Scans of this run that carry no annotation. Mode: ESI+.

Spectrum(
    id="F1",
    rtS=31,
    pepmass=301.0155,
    moz=np.array([169.0418, 170.0515, 185.0837, 186.0894, 187.0917, 219.0456, 221.0311, 221.0611, 223.0527, 301.0168]),
    intensity=np.array([11, 14, 32, 26, 17, 15, 14, 100, 22, 25])
)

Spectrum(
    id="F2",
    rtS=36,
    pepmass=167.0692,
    moz=np.array([93.0742, 107.0905, 109.0659, 120.0812, 121.0844, 125.1081, 131.0674, 132.0509, 151.0276, 167.0719]),
    intensity=np.array([9, 13, 8, 89, 8, 11, 10, 7, 11, 100])
)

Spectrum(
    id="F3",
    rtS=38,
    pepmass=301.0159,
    moz=np.array([157.0652, 169.0626, 185.0802, 186.0888, 219.0528, 221.0572, 222.0609, 223.0542, 299.1268, 301.0152]),
    intensity=np.array([6, 8, 23, 41, 7, 100, 7, 23, 9, 20])
)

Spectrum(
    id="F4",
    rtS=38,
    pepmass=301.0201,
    moz=np.array([170.0794, 185.0780, 186.0553, 186.0883, 219.0505, 221.0580, 222.0618, 223.0562, 281.1012, 299.1223]),
    intensity=np.array([4, 9, 4, 33, 5, 100, 9, 23, 4, 6])
)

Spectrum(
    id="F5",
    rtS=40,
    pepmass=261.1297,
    moz=np.array([98.9745, 103.0587, 137.0226, 155.0837, 176.0699, 186.0869, 190.1322, 216.0840, 243.1370, 261.1312]),
    intensity=np.array([8, 8, 7, 7, 7, 12, 8, 13, 16, 100])
)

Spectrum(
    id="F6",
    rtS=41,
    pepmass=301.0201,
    moz=np.array([107.0578, 185.0822, 186.0902, 204.0329, 206.0287, 221.0589, 222.0612, 223.0571, 233.0658, 299.1502]),
    intensity=np.array([3, 20, 57, 8, 4, 100, 6, 10, 4, 6])
)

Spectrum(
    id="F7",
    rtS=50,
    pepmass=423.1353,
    moz=np.array([123.0458, 139.0392, 140.0416, 147.0411, 165.0553, 242.1483, 265.1080, 273.0712, 291.0853, 292.0805]),
    intensity=np.array([25, 77, 7, 15, 15, 7, 7, 7, 100, 9])
)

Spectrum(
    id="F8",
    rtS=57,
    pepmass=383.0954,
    moz=np.array([183.0993, 191.1271, 197.0475, 205.0932, 221.0803, 223.0923, 225.1077, 241.1045, 307.1040, 383.0916]),
    intensity=np.array([41, 9, 8, 8, 15, 25, 58, 8, 12, 100])
)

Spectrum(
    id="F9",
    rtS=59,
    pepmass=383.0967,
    moz=np.array([167.0747, 181.0842, 183.0932, 198.0984, 223.0517, 225.1061, 225.1344, 291.0860, 297.1280, 383.0974]),
    intensity=np.array([10, 24, 11, 8, 8, 32, 7, 7, 7, 100])
)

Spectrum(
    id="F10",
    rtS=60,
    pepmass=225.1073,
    moz=np.array([87.0433, 113.9660, 154.9395, 180.9801, 188.0937, 199.0311, 206.1255, 209.1388, 210.0739, 225.1076]),
    intensity=np.array([9, 8, 7, 9, 12, 10, 14, 7, 8, 100])
)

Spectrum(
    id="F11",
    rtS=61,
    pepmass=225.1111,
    moz=np.array([115.0815, 135.0556, 140.0814, 147.0476, 179.0959, 195.0515, 203.0523, 207.1076, 207.1393, 225.1098]),
    intensity=np.array([6, 7, 5, 6, 8, 5, 6, 10, 6, 100])
)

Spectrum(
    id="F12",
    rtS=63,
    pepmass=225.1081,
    moz=np.array([89.0611, 109.0400, 114.0926, 121.1022, 125.0959, 139.0397, 153.0464, 157.9736, 215.1021, 225.1093]),
    intensity=np.array([8, 7, 8, 6, 10, 6, 8, 7, 8, 100])
)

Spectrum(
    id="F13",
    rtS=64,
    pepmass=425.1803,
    moz=np.array([123.0434, 139.0385, 147.0426, 165.0539, 207.0615, 223.0981, 267.1215, 291.0853, 292.0909, 425.1786]),
    intensity=np.array([33, 60, 9, 23, 9, 6, 7, 100, 16, 29])
)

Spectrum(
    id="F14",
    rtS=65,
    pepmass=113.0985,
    moz=np.array([79.0506, 96.0903]),
    intensity=np.array([100, 40])
)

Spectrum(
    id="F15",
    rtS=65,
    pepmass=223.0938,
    moz=np.array([136.0793, 163.0711, 165.0554, 172.9514, 190.0996, 199.0659, 207.1537, 213.0125, 215.1360, 223.0955]),
    intensity=np.array([10, 7, 6, 6, 7, 10, 11, 9, 9, 100])
)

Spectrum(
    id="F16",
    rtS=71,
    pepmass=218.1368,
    moz=np.array([107.0871, 127.0764, 129.0379, 141.0971, 155.1061, 167.1022, 183.1025, 196.0570, 200.1337, 201.1173]),
    intensity=np.array([7, 12, 9, 8, 11, 11, 100, 10, 10, 20])
)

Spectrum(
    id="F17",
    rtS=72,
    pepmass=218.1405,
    moz=np.array([99.0449, 123.0761, 125.0914, 155.1017, 163.0945, 170.0776, 171.0536, 183.1008, 184.1020, 201.1158]),
    intensity=np.array([11, 11, 7, 11, 7, 7, 8, 100, 10, 11])
)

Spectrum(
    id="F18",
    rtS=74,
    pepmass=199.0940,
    moz=np.array([99.0476, 139.0777, 155.0835, 163.0667, 166.0670, 181.0855, 183.0992, 188.0705, 196.0878, 199.0932]),
    intensity=np.array([7, 10, 10, 8, 6, 32, 13, 6, 6, 100])
)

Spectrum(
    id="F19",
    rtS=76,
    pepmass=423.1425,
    moz=np.array([123.0431, 139.0383, 147.0440, 165.0557, 207.0644, 223.0896, 225.1091, 273.0737, 291.0868, 292.0886]),
    intensity=np.array([12, 56, 15, 10, 13, 24, 23, 8, 100, 18])
)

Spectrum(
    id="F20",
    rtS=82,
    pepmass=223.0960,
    moz=np.array([98.9760, 139.0742, 141.0830, 166.0957, 176.0705, 193.0955, 195.1203, 205.0849, 207.1019, 223.0935]),
    intensity=np.array([1, 3, 1, 2, 1, 1, 2, 3, 1, 100])
)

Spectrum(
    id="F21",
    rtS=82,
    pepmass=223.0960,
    moz=np.array([119.0868, 145.0507, 157.1328, 161.1431, 173.0235, 179.0305, 201.9786, 205.0841, 219.0255, 223.0945]),
    intensity=np.array([1, 1, 1, 2, 2, 1, 1, 3, 1, 100])
)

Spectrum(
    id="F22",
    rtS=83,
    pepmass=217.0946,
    moz=np.array([99.0198, 141.0584, 144.0608, 181.0831, 183.1014, 184.1034, 201.0445, 201.1161, 209.0915, 213.0459]),
    intensity=np.array([7, 6, 6, 6, 100, 13, 10, 25, 6, 9])
)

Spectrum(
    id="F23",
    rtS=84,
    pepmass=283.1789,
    moz=np.array([89.0606, 90.0651, 190.0704, 190.9609, 197.0484, 223.0940, 227.0570, 236.0543, 265.1266, 267.1337]),
    intensity=np.array([100, 34, 46, 51, 43, 77, 39, 41, 39, 46])
)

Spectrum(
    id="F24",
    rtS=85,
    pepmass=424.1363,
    moz=np.array([123.0435, 139.0388, 147.0448, 165.0554, 179.0714, 207.0656, 223.0959, 225.1094, 291.0876, 292.0898]),
    intensity=np.array([37, 70, 7, 20, 5, 10, 38, 14, 100, 19])
)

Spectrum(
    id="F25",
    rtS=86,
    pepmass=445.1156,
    moz=np.array([123.0443, 191.0247, 237.0284, 243.0053, 246.0925, 278.1608, 283.1180, 339.0916, 406.6833, 417.1118]),
    intensity=np.array([73, 80, 68, 61, 66, 100, 73, 61, 63, 95])
)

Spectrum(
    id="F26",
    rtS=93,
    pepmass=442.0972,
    moz=np.array([139.0365, 147.0616, 223.0909, 225.1125, 244.0679, 255.0976, 324.1103, 327.0721, 363.1159, 382.0851]),
    intensity=np.array([61, 53, 100, 65, 75, 67, 73, 59, 65, 71])
)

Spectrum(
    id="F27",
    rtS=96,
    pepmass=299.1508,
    moz=np.array([89.0582, 112.0392, 130.1557, 133.0871, 231.0281, 239.0916, 281.1350, 283.1740, 284.1617, 297.1674]),
    intensity=np.array([19, 4, 5, 25, 4, 7, 5, 100, 6, 7])
)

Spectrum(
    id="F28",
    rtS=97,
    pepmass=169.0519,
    moz=np.array([109.0271, 109.0640, 111.0074, 111.0457, 119.0061, 126.0311, 141.0536, 141.0877, 150.9945, 169.0500]),
    intensity=np.array([8, 3, 6, 5, 3, 12, 38, 2, 2, 100])
)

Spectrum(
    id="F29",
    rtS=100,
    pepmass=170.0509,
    moz=np.array([82.0371, 93.0269, 109.0344, 125.0597, 126.0325, 141.0541, 141.0932, 151.0362, 165.0117, 170.0534]),
    intensity=np.array([8, 5, 10, 6, 15, 100, 8, 6, 10, 19])
)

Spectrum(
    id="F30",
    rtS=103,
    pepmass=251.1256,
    moz=np.array([115.0549, 155.0090, 157.0635, 175.1124, 197.1264, 198.1256, 229.0896, 233.1516, 235.1643, 251.1271]),
    intensity=np.array([5, 5, 6, 7, 8, 6, 7, 6, 5, 100])
)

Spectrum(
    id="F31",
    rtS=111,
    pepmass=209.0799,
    moz=np.array([109.1040, 120.0788, 149.0642, 151.1116, 162.0652, 166.0640, 184.9740, 186.0180, 194.0933, 209.0768]),
    intensity=np.array([6, 5, 9, 7, 9, 6, 7, 5, 6, 100])
)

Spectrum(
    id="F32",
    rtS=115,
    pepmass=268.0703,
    moz=np.array([121.0649, 138.0551, 153.0476, 156.9571, 177.1343, 181.0290, 200.0503, 232.0965, 249.1055, 263.0754]),
    intensity=np.array([57, 57, 59, 74, 57, 76, 83, 54, 100, 61])
)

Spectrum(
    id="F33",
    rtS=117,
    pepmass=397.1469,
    moz=np.array([107.0457, 167.0709, 185.0857, 209.0945, 234.0833, 235.0914, 244.0587, 333.1283, 395.1251, 397.1488]),
    intensity=np.array([5, 7, 5, 7, 11, 6, 4, 5, 6, 100])
)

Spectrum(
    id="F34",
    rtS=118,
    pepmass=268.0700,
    moz=np.array([113.0621, 115.0437, 160.0321, 170.0512, 207.0652, 223.0524, 242.9928, 251.1240, 253.1699, 257.0092]),
    intensity=np.array([50, 88, 71, 67, 62, 55, 50, 67, 100, 53])
)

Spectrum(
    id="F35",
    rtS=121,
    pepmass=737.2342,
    moz=np.array([185.0805, 186.0863, 237.0345, 259.0650, 498.1503, 499.1522, 500.1523, 501.1301, 501.1550, 737.2371]),
    intensity=np.array([15, 12, 8, 9, 100, 16, 10, 9, 7, 7])
)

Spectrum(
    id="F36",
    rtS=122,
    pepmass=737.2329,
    moz=np.array([185.0810, 191.1492, 319.0869, 392.6958, 498.1473, 499.1541, 501.1898, 502.1577, 517.1229, 628.2474]),
    intensity=np.array([21, 10, 8, 8, 100, 17, 9, 10, 16, 9])
)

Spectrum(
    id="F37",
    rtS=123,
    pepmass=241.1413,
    moz=np.array([95.0490, 110.0139, 127.0567, 153.0903, 172.9945, 180.1016, 194.1280, 197.1258, 205.1138, 241.1423]),
    intensity=np.array([7, 7, 9, 9, 9, 9, 7, 12, 7, 100])
)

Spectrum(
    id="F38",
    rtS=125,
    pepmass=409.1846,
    moz=np.array([129.0536, 212.0503, 223.0944, 260.1427, 320.2216, 365.1473, 391.1908, 406.6775, 407.1804, 409.1880]),
    intensity=np.array([3, 3, 4, 3, 3, 4, 14, 3, 5, 100])
)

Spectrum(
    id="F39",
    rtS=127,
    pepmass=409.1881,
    moz=np.array([168.0971, 209.0792, 223.0941, 225.1158, 251.1398, 354.1726, 359.1913, 391.1923, 407.1923, 409.1859]),
    intensity=np.array([5, 9, 6, 4, 4, 4, 5, 21, 9, 100])
)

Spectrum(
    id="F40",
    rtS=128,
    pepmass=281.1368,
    moz=np.array([95.0915, 99.0444, 156.0767, 177.0898, 182.0482, 204.1125, 247.1375, 265.1419, 277.0801, 281.1349]),
    intensity=np.array([6, 10, 7, 7, 7, 7, 6, 10, 6, 100])
)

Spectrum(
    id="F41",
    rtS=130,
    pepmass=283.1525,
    moz=np.array([180.1249, 187.1157, 191.0517, 201.0948, 205.1157, 265.1396, 265.1786, 269.0828, 281.1404, 283.1511]),
    intensity=np.array([5, 5, 6, 5, 5, 22, 6, 6, 16, 100])
)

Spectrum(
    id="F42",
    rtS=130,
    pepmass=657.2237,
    moz=np.array([156.0098, 191.1103, 271.0318, 272.0306, 273.0291, 295.1750, 367.2215, 369.1878, 409.1853, 486.2004]),
    intensity=np.array([37, 5, 100, 10, 10, 5, 5, 5, 7, 6])
)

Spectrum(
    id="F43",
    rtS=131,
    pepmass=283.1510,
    moz=np.array([145.0500, 145.1008, 146.0627, 173.0357, 177.0571, 219.0903, 265.1448, 266.1392, 281.1356, 283.1533]),
    intensity=np.array([5, 4, 3, 6, 3, 4, 21, 8, 7, 100])
)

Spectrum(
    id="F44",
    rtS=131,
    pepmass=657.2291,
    moz=np.array([79.0554, 81.0330, 156.0102, 157.0127, 207.1392, 269.1376, 271.0322, 272.0406, 273.0314, 275.1577]),
    intensity=np.array([5, 5, 29, 5, 5, 8, 100, 14, 10, 6])
)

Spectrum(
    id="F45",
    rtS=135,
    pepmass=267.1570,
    moz=np.array([86.0953, 99.0461, 105.0026, 106.0676, 133.0841, 171.0050, 175.0829, 175.1234, 209.1183, 267.1579]),
    intensity=np.array([6, 6, 6, 6, 6, 7, 6, 6, 8, 100])
)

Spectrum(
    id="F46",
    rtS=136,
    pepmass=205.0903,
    moz=np.array([81.0706, 123.0817, 126.0517, 146.0339, 161.0640, 169.1261, 183.0834, 186.0932, 189.1261, 205.0897]),
    intensity=np.array([17, 10, 8, 11, 14, 10, 20, 12, 12, 100])
)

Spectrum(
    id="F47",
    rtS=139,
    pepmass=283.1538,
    moz=np.array([147.1158, 171.0752, 189.0869, 189.1241, 207.1034, 252.0833, 253.1074, 265.1416, 266.1456, 283.1518]),
    intensity=np.array([6, 5, 5, 6, 4, 5, 5, 18, 6, 100])
)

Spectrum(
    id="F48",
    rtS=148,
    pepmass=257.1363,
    moz=np.array([85.0585, 87.0476, 111.0772, 151.0777, 190.0244, 192.0534, 207.1361, 223.1300, 239.1276, 257.1350]),
    intensity=np.array([9, 15, 14, 10, 11, 9, 10, 10, 14, 100])
)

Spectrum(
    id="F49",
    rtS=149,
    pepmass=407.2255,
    moz=np.array([141.0992, 181.0515, 183.0812, 209.0475, 211.0743, 251.1239, 257.1682, 269.0493, 345.0934, 407.2253]),
    intensity=np.array([2, 3, 2, 2, 2, 3, 3, 2, 2, 100])
)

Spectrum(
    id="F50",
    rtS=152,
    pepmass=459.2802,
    moz=np.array([89.0608, 120.0833, 133.0853, 177.1118, 221.1332, 239.1507, 283.1751, 445.7346, 457.2437, 459.2828]),
    intensity=np.array([75, 10, 100, 95, 9, 13, 17, 9, 16, 85])
)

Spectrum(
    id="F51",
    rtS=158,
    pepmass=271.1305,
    moz=np.array([163.0307, 179.1060, 195.1026, 217.0736, 218.0472, 249.1186, 251.0766, 253.1434, 254.0784, 271.1329]),
    intensity=np.array([13, 11, 11, 8, 8, 16, 10, 10, 8, 100])
)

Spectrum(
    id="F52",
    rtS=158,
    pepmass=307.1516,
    moz=np.array([107.0710, 146.0903, 147.0761, 201.0939, 245.1571, 249.1069, 272.1416, 288.0958, 305.1474, 307.1542]),
    intensity=np.array([6, 5, 5, 5, 5, 6, 6, 6, 7, 100])
)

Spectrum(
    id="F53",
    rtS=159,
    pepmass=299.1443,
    moz=np.array([167.1125, 211.0776, 223.0727, 237.0935, 238.0948, 265.1420, 279.1404, 280.1568, 297.1678, 299.1476]),
    intensity=np.array([14, 11, 12, 20, 14, 16, 12, 14, 17, 100])
)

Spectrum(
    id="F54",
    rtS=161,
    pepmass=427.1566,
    moz=np.array([133.0812, 247.1255, 265.1385, 266.1122, 267.1432, 290.0842, 412.2635, 425.1487, 425.2191, 427.1570]),
    intensity=np.array([5, 8, 7, 5, 5, 5, 5, 4, 18, 100])
)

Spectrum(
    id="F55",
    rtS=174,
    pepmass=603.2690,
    moz=np.array([205.0848, 209.0481, 227.0586, 245.0692, 263.0797, 264.0866, 265.1093, 415.1642, 416.1659, 433.1714]),
    intensity=np.array([5, 7, 13, 33, 44, 5, 6, 100, 23, 5])
)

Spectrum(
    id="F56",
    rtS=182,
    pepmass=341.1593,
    moz=np.array([141.0564, 155.0320, 169.0498, 170.0562, 171.0624, 181.0491, 291.1237, 339.1767, 339.2171, 341.1577]),
    intensity=np.array([13, 23, 100, 79, 16, 14, 10, 12, 12, 39])
)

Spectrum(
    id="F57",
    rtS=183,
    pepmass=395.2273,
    moz=np.array([89.0612, 133.0871, 144.0759, 155.0989, 166.0907, 177.1117, 188.1024, 210.1179, 221.1375, 393.1892]),
    intensity=np.array([100, 95, 72, 33, 69, 67, 50, 35, 35, 22])
)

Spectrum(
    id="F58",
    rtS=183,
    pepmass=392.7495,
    moz=np.array([89.0590, 102.0679, 133.0852, 155.1006, 177.1124, 199.1255, 221.1373, 265.1656, 391.1701, 391.2101]),
    intensity=np.array([100, 14, 65, 16, 63, 21, 25, 16, 23, 21])
)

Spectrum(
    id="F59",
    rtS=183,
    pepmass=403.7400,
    moz=np.array([89.0607, 133.0853, 144.0784, 166.0902, 177.1127, 188.0991, 210.1156, 232.1351, 384.2281, 395.2288]),
    intensity=np.array([72, 62, 46, 99, 27, 28, 100, 21, 19, 60])
)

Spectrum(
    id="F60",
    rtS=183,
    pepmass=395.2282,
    moz=np.array([89.0605, 133.0833, 144.0764, 166.0885, 177.1154, 188.1060, 195.1035, 262.1620, 393.1866, 393.2334]),
    intensity=np.array([100, 68, 39, 61, 45, 19, 16, 21, 49, 21])
)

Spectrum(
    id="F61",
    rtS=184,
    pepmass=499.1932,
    moz=np.array([89.0605, 133.0884, 191.1083, 191.1336, 351.2203, 496.2188, 496.2628, 497.1937, 497.2439, 499.1936]),
    intensity=np.array([7, 6, 5, 6, 5, 8, 6, 9, 6, 100])
)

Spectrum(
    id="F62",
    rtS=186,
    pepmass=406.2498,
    moz=np.array([80.0544, 89.0598, 102.0680, 124.0808, 133.0872, 146.0946, 155.0998, 177.1130, 199.1253, 221.1382]),
    intensity=np.array([12, 75, 31, 12, 100, 20, 33, 56, 15, 25])
)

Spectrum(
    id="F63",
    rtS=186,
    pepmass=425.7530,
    moz=np.array([89.0609, 133.0846, 166.0895, 210.1168, 223.1371, 232.1284, 254.1459, 417.2446, 423.1959, 423.2324]),
    intensity=np.array([80, 100, 59, 72, 32, 57, 49, 72, 67, 51])
)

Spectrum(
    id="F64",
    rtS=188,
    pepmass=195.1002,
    moz=np.array([81.0340, 82.0398, 85.0646, 99.0441, 107.0864, 121.0564, 153.0870, 154.0678, 160.0660, 195.0991]),
    intensity=np.array([6, 8, 8, 10, 9, 7, 6, 6, 7, 100])
)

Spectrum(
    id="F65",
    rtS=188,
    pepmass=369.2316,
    moz=np.array([89.0611, 133.0881, 146.0922, 177.1126, 195.1044, 247.0834, 251.1240, 309.1713, 349.2003, 367.2107]),
    intensity=np.array([11, 25, 6, 12, 9, 9, 7, 7, 11, 100])
)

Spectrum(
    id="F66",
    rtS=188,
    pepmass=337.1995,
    moz=np.array([89.0606, 130.1028, 154.0456, 229.0693, 233.0631, 267.0821, 321.1729, 335.1481, 335.1852, 337.1990]),
    intensity=np.array([6, 5, 5, 5, 5, 7, 6, 12, 11, 100])
)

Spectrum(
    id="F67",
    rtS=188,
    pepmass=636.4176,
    moz=np.array([89.0606, 103.0361, 133.0844, 175.0956, 325.1980, 337.1989, 351.2118, 367.2175, 619.3984, 636.4203]),
    intensity=np.array([31, 14, 22, 12, 20, 15, 11, 11, 22, 100])
)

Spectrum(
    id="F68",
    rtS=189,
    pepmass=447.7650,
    moz=np.array([89.0598, 133.0850, 144.0774, 177.1130, 188.1037, 210.1186, 232.1270, 254.1426, 439.2532, 439.7542]),
    intensity=np.array([57, 100, 36, 52, 42, 34, 23, 46, 51, 25])
)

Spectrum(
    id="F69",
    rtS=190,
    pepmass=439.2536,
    moz=np.array([89.0598, 133.0850, 155.0976, 166.0932, 177.1117, 188.1000, 199.1221, 210.1109, 221.1390, 437.2454]),
    intensity=np.array([96, 100, 28, 40, 36, 26, 18, 28, 37, 37])
)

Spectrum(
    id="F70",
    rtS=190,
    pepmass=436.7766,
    moz=np.array([89.0595, 133.0866, 134.0893, 144.0786, 155.0997, 175.0990, 177.1100, 221.1362, 435.2257, 435.2753]),
    intensity=np.array([99, 100, 28, 41, 31, 20, 67, 57, 35, 26])
)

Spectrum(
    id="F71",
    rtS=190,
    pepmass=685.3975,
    moz=np.array([249.0791, 273.1246, 337.1962, 351.2128, 353.1134, 367.1701, 425.2151, 439.1869, 683.3550, 685.3956]),
    intensity=np.array([2, 2, 2, 2, 2, 2, 2, 2, 2, 100])
)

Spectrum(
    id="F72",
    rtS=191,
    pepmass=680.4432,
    moz=np.array([89.0591, 131.0714, 133.0876, 177.1171, 351.2221, 367.2103, 405.1842, 435.1728, 663.4122, 680.4422]),
    intensity=np.array([18, 11, 20, 11, 11, 27, 11, 12, 14, 100])
)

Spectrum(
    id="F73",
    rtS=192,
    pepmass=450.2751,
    moz=np.array([89.0606, 102.0680, 124.0801, 133.0863, 146.0944, 155.0988, 177.1118, 199.1252, 221.1395, 243.1525]),
    intensity=np.array([53, 10, 9, 100, 11, 24, 74, 27, 26, 13])
)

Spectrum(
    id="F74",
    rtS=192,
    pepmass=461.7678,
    moz=np.array([89.0603, 133.0845, 144.0779, 166.0900, 177.1130, 188.1007, 199.1276, 210.1195, 221.1374, 232.1306]),
    intensity=np.array([58, 100, 35, 44, 56, 35, 12, 20, 26, 18])
)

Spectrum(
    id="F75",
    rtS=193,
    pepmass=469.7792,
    moz=np.array([89.0598, 133.0900, 166.0880, 177.1134, 210.1168, 459.2881, 461.2646, 461.7589, 467.2685, 468.2673]),
    intensity=np.array([41, 40, 34, 67, 33, 33, 74, 30, 100, 45])
)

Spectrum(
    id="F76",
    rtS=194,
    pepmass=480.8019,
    moz=np.array([89.0598, 133.0855, 144.0796, 166.0910, 177.1151, 188.1004, 221.1360, 232.1279, 243.1479, 479.2491]),
    intensity=np.array([71, 100, 20, 31, 37, 22, 18, 21, 20, 26])
)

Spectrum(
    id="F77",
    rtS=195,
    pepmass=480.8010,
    moz=np.array([89.0588, 133.0859, 144.0773, 166.0834, 177.1133, 199.1275, 210.1173, 221.1409, 265.1581, 479.2433]),
    intensity=np.array([100, 92, 40, 33, 34, 32, 18, 52, 17, 62])
)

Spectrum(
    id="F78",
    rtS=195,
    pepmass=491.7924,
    moz=np.array([89.0585, 133.0870, 144.0779, 166.0910, 177.1140, 188.1042, 210.1140, 221.1333, 483.2810, 483.7770]),
    intensity=np.array([48, 100, 35, 27, 32, 29, 29, 37, 75, 35])
)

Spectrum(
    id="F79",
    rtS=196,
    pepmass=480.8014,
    moz=np.array([80.0575, 89.0604, 102.0669, 133.0846, 166.0898, 177.1129, 188.0994, 221.1371, 239.1494, 479.2563]),
    intensity=np.array([16, 52, 14, 100, 17, 48, 21, 50, 17, 30])
)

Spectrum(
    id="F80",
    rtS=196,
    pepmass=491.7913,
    moz=np.array([89.0594, 133.0869, 144.0750, 155.0950, 177.1098, 188.1033, 221.1329, 480.8055, 483.2763, 483.7841]),
    intensity=np.array([81, 100, 35, 44, 46, 39, 32, 56, 41, 42])
)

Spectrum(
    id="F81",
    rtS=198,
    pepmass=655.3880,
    moz=np.array([205.0436, 287.1475, 323.1494, 335.1780, 351.1959, 429.1178, 635.4009, 647.4172, 653.3661, 655.3873]),
    intensity=np.array([4, 2, 5, 4, 3, 3, 3, 2, 7, 100])
)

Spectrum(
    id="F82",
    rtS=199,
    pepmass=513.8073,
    moz=np.array([89.0602, 133.0851, 166.0885, 177.1118, 199.1249, 210.1199, 221.1402, 243.1500, 505.2971, 505.7917]),
    intensity=np.array([69, 100, 27, 63, 29, 38, 32, 33, 32, 40])
)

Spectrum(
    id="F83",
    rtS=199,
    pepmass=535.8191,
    moz=np.array([89.0598, 133.0867, 177.1135, 210.1157, 232.1316, 298.1642, 524.8364, 527.3043, 527.8026, 535.8143]),
    intensity=np.array([100, 91, 55, 36, 34, 42, 44, 56, 92, 59])
)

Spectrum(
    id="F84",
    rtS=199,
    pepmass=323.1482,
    moz=np.array([143.1064, 203.1422, 251.1068, 277.0910, 303.1550, 305.1339, 307.1943, 321.1676, 321.2267, 323.1452]),
    intensity=np.array([11, 10, 10, 10, 10, 13, 10, 21, 14, 100])
)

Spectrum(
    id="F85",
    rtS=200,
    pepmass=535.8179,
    moz=np.array([89.0594, 133.0874, 166.0902, 188.1035, 210.1139, 232.1307, 243.1535, 527.3077, 527.7994, 535.8145]),
    intensity=np.array([100, 65, 53, 39, 79, 42, 39, 78, 72, 61])
)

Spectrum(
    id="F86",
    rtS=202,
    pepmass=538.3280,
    moz=np.array([89.0585, 124.0819, 133.0861, 155.0973, 177.1100, 199.1232, 221.1400, 243.1510, 265.1703, 535.2942]),
    intensity=np.array([81, 22, 100, 26, 62, 25, 31, 21, 20, 25])
)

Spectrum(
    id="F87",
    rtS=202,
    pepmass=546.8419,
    moz=np.array([89.0601, 133.0855, 166.0891, 177.1127, 188.1003, 199.1268, 210.1130, 232.1279, 243.1523, 545.1984]),
    intensity=np.array([25, 100, 13, 57, 14, 25, 11, 15, 10, 11])
)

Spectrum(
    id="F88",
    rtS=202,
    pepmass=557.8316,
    moz=np.array([89.0613, 133.0865, 177.1169, 232.1286, 383.1765, 547.3422, 549.3199, 549.8177, 555.3319, 557.8287]),
    intensity=np.array([61, 65, 43, 50, 44, 58, 95, 73, 40, 100])
)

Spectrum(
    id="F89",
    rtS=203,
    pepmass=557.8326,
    moz=np.array([89.0598, 133.0871, 210.1146, 221.1330, 254.1360, 276.1506, 546.8453, 549.3206, 549.8174, 557.8336]),
    intensity=np.array([100, 48, 64, 48, 48, 50, 49, 55, 50, 95])
)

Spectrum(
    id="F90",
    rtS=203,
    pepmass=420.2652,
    moz=np.array([89.0606, 102.0674, 124.0788, 133.0866, 141.0945, 155.0999, 162.1061, 167.0722, 177.1132, 221.1479]),
    intensity=np.array([67, 24, 13, 100, 21, 29, 14, 20, 47, 15])
)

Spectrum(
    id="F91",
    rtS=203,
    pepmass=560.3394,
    moz=np.array([89.0588, 133.0865, 155.0992, 168.1039, 177.1138, 221.1384, 549.3152, 557.3121, 557.8010, 557.8287]),
    intensity=np.array([52, 100, 40, 16, 64, 22, 15, 14, 15, 17])
)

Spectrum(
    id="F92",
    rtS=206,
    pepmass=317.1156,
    moz=np.array([85.0291, 98.9771, 107.0484, 158.9964, 182.9932, 185.0437, 267.0408, 297.2079, 315.1726, 317.1139]),
    intensity=np.array([15, 15, 60, 17, 16, 28, 19, 16, 27, 100])
)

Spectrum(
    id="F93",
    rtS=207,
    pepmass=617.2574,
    moz=np.array([133.0873, 166.0905, 210.1149, 289.9444, 317.1159, 393.9767, 540.0045, 614.2485, 614.7509, 617.2596]),
    intensity=np.array([6, 6, 6, 5, 5, 5, 9, 12, 12, 100])
)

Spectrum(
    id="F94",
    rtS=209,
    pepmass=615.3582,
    moz=np.array([89.0588, 133.0852, 166.0908, 177.1108, 184.0740, 188.1047, 221.1389, 391.2117, 524.8220, 613.3510]),
    intensity=np.array([100, 59, 52, 57, 35, 77, 37, 76, 36, 100])
)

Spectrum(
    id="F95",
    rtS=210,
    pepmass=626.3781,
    moz=np.array([87.0448, 89.0588, 133.0839, 177.1122, 199.1244, 221.1402, 541.0030, 623.0327, 623.8759, 624.0343]),
    intensity=np.array([8, 11, 18, 21, 15, 13, 11, 100, 7, 26])
)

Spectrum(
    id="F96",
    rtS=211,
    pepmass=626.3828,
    moz=np.array([89.0588, 133.0854, 155.0935, 177.1110, 199.1218, 243.1542, 541.0092, 622.0263, 623.0291, 624.0276]),
    intensity=np.array([11, 21, 8, 12, 8, 9, 8, 8, 100, 22])
)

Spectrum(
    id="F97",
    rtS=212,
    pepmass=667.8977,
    moz=np.array([133.0862, 177.1129, 351.2094, 656.9144, 657.9185, 659.3723, 665.2399, 665.4141, 665.9198, 667.9032]),
    intensity=np.array([100, 70, 54, 55, 47, 55, 45, 74, 70, 76])
)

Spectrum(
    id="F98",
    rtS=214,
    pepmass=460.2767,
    moz=np.array([89.0604, 133.0848, 144.0761, 166.0915, 173.1003, 177.1121, 188.1029, 195.1148, 210.1171, 232.1304]),
    intensity=np.array([100, 46, 27, 20, 16, 47, 23, 22, 16, 16])
)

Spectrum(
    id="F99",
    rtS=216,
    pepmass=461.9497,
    moz=np.array([80.0530, 89.0601, 102.0672, 124.0808, 133.0853, 155.1015, 177.1133, 210.1135, 221.1421, 459.2198]),
    intensity=np.array([48, 74, 20, 26, 79, 39, 100, 25, 26, 32])
)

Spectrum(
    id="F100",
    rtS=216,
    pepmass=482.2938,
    moz=np.array([89.0611, 133.0867, 144.0776, 166.0907, 177.1126, 188.1012, 221.1385, 232.1308, 479.2614, 480.2670]),
    intensity=np.array([64, 100, 36, 34, 59, 37, 25, 28, 55, 34])
)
